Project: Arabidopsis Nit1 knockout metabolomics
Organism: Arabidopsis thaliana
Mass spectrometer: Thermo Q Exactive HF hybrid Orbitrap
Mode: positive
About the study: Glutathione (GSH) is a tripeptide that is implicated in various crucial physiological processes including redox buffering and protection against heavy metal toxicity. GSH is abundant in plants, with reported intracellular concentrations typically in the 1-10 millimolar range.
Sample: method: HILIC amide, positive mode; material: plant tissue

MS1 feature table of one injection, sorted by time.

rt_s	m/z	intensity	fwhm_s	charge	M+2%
353	91.054	1.4e6	3	-	-
353	633.293	1.3e6	3	1	-
353	102.091	1.3e6	4	-	-
353	339.108	1.0e6	4	-	-
354	374.145	4.7e6	3	1	4
354	165.095	3.3e6	3	1	-
354	327.148	1.5e6	3	-	-
354	283.061	4.5e6	3	1	13
355	433.113	6.7e6	3	1	5
355	552.208	3.5e6	3	1	-
355	287.055	2.8e6	3	1	-
355	66.128	1.5e6	3	-	-
355	449.108	9.8e5	3	-	-
356	119.049	2.9e6	3	1	-
357	398.185	8.0e6	3	1	-
357	703.149	3.9e6	5	1	8
357	340.079	3.3e6	3	-	-
357	719.123	1.9e6	5	1	-
357	148.061	1.8e6	6	-	-
357	236.132	1.2e6	2	-	-
357	179.071	1.1e6	3	-	-
357	147.044	7.5e6	3	1	-
357	354.176	6.7e6	3	1	-
357	91.054	3.4e6	3	1	-
357	344.103	1.7e6	4	-	-
357	386.145	1.7e6	14	-	-
357	84.045	1.3e6	6	-	-
357	181.086	1.2e6	3	-	-
357	323.077	1.0e6	4	1	-
357	302.124	1.0e6	2	-	-
357	206.247	8.9e5	2	-	-
357	130.065	2.5e6	2	-	-
357	383.128	2.5e6	3	1	58
359	147.048	7.5e6	4	1	5
359	500.156	3.1e6	3	1	-
359	221.084	2.2e6	3	-	-
359	558.191	1.6e6	3	-	-
359	365.093	1.6e6	2	-	-
359	396.138	1.2e6	2	-	-
359	245.186	9.5e5	6	-	-
359	132.081	9.0e5	2	-	-
359	312.108	6.9e6	4	1	-
359	131.069	4.9e6	1	-	-
359	496.106	4.0e6	2	1	4
359	479.079	3.5e6	3	1	-
359	381.112	3.4e6	3	1	-
359	448.202	3.4e6	2	1	-
359	366.101	2.3e6	3	1	-
359	118.065	2.2e6	14	-	-
359	478.213	2.0e6	2	1	-
359	99.778	1.5e6	2	-	-
359	380.104	1.3e6	2	-	-
359	119.053	1.3e6	4	-	-
359	219.059	1.2e6	3	-	-
359	171.092	9.4e5	3	-	-
360	418.192	2.4e6	2	1	-
360	528.180	1.7e6	2	-	-
360	117.057	1.1e6	3	-	-
360	158.027	7.2e6	7	-	-
360	483.122	4.4e6	3	1	6
360	208.057	1.1e6	3	-	-
360	214.102	9.3e5	10	-	-
361	485.166	7.5e6	3	1	4
361	449.069	4.2e6	3	1	-
361	470.145	3.9e6	3	1	-
361	351.101	2.8e6	3	1	-
361	498.170	2.5e6	2	1	-
361	189.048	2.5e6	3	-	-
361	90.091	2.4e6	2	-	-
361	174.037	2.1e6	3	-	-
361	355.187	2.0e6	3	-	-
361	350.094	1.8e6	3	-	-
361	321.145	1.5e6	5	1	-
361	388.182	1.4e6	2	-	-
361	92.276	1.2e6	3	-	-
361	173.030	1.0e6	3	-	-
361	156.068	9.9e5	3	-	-
361	190.056	9.9e5	3	-	-
361	377.146	2.5e6	3	1	-
362	328.089	3.0e6	2	1	-
362	117.139	2.1e6	6	-	-
362	432.151	1.6e6	3	-	-
362	498.093	1.5e6	2	1	-
362	222.080	1.2e6	14	-	-
362	270.097	1.1e6	3	-	-
363	388.124	2.2e6	4	1	-
363	102.128	1.9e6	16	-	-
363	352.161	1.1e6	3	-	-
363	502.192	4.0e6	3	1	-
363	141.087	2.2e6	4	-	-
363	530.225	1.0e6	3	1	-
363	139.084	1.0e6	4	-	-
363	407.068	9.9e5	6	1	-
364	367.169	1.7e6	4	1	-
364	120.102	9.9e5	3	-	-
364	340.161	1.5e6	4	1	-
364	190.050	7.9e6	2	1	-
364	523.122	6.7e6	3	1	8
364	507.148	4.1e6	3	1	-
365	88.076	6.4e6	11	-	-
365	325.103	5.1e6	2	1	-
365	363.069	2.6e6	5	1	7
365	160.133	2.1e6	2	1	-
365	703.149	1.2e6	3	1	-
365	719.123	1.1e6	4	1	14
365	147.077	1.0e6	7	-	-
365	148.061	1.8e6	9	1	-
365	595.167	1.6e6	3	1	-
365	348.275	1.2e6	4	1	-
366	130.050	4.0e6	7	-	-
366	418.136	1.5e6	2	1	-
366	374.085	1.3e6	5	1	-
366	573.216	1.2e6	2	-	-
366	400.147	1.1e6	3	-	-
366	589.190	1.7e6	2	1	-
366	568.261	1.2e6	3	1	-
366	334.150	1.1e6	2	-	-
366	140.034	1.1e6	3	-	-
366	355.079	9.4e5	2	-	-
367	170.093	2.8e6	3	1	-
367	356.134	2.2e6	3	-	-
368	501.188	1.9e6	2	-	-
368	130.065	1.1e6	5	-	-
368	487.193	1.0e6	2	1	-
368	153.041	9.1e5	2	-	-
368	118.098	1.6e6	3	-	-
368	76.076	8.9e5	1	-	-
369	445.179	1.0e6	2	1	-
369	61.053	8.8e5	3	-	-
369	566.245	1.7e6	2	1	-
369	395.178	1.5e6	3	1	-
369	587.174	1.5e6	3	1	-
369	84.045	1.4e6	14	-	-
370	561.220	7.1e6	2	1	6
370	502.172	5.6e6	3	1	6
370	472.161	5.2e6	4	1	5
370	540.127	4.5e6	4	1	9
370	417.133	2.0e6	2	1	-
370	497.090	1.8e6	2	1	10
370	118.086	1.8e6	10	-	-
370	524.154	1.6e6	4	1	-
370	400.135	1.4e6	3	1	-
370	462.140	1.2e6	2	1	-
370	368.174	1.2e6	2	1	-
370	206.121	1.0e6	2	-	-
370	471.144	1.0e6	2	-	-
370	416.168	9.6e5	3	-	-
370	535.046	9.2e5	2	1	-
370	462.255	1.7e6	3	1	-
370	102.128	1.6e6	5	-	-
371	120.102	1.8e6	3	-	-
371	395.075	1.3e6	2	-	-
371	118.065	2.1e6	11	-	-
371	378.140	2.0e6	3	1	-
371	118.086	1.6e6	2	-	-
372	270.155	1.6e6	3	-	-
372	360.129	1.5e6	3	1	-
372	388.161	1.4e6	2	-	-
372	236.017	1.2e6	3	-	-
372	74.097	9.9e5	12	-	-
372	413.103	3.3e6	3	-	-
372	608.159	2.2e6	2	1	-
372	393.170	1.1e6	2	-	-
372	430.079	9.2e5	2	-	-
372	87.067	1.1e6	4	-	-
372	242.125	1.1e6	3	-	-
373	159.124	4.3e6	4	-	-
373	196.017	2.9e6	1	-	-
373	422.163	2.0e6	5	-	-
374	192.750	2.4e6	6	-	-
374	199.464	2.4e6	6	-	-
374	152.038	4.0e6	3	-	-
374	87.068	3.8e6	5	-	-
374	114.092	3.6e6	6	-	-
374	199.460	3.5e6	4	-	-
374	192.754	3.2e6	5	-	-
374	215.087	2.9e6	6	-	-
374	395.112	2.5e6	3	-	-
374	65.129	2.4e6	2	-	-
374	98.029	2.3e6	4	-	-
374	67.205	2.0e6	4	-	-
374	98.031	2.0e6	3	-	-
374	98.277	1.9e6	2	-	-
374	400.739	1.8e6	2	-	-
374	381.844	1.8e6	4	-	-
374	98.279	1.4e6	4	-	-
374	642.404	1.3e6	2	-	-
374	65.130	1.1e6	3	-	-
374	67.206	9.4e5	4	-	-
375	178.126	6.4e6	3	-	-
375	195.312	2.6e6	6	-	-
375	418.229	1.9e6	3	-	-
375	196.820	2.7e6	7	-	-
376	373.183	1.8e6	4	-	-
377	86.060	1.2e6	6	-	-
377	310.165	4.6e6	2	2	-
377	364.124	2.1e6	2	-	-
377	196.044	2.2e6	2	-	-
377	196.822	1.8e6	4	-	-
378	158.027	5.3e6	3	-	-
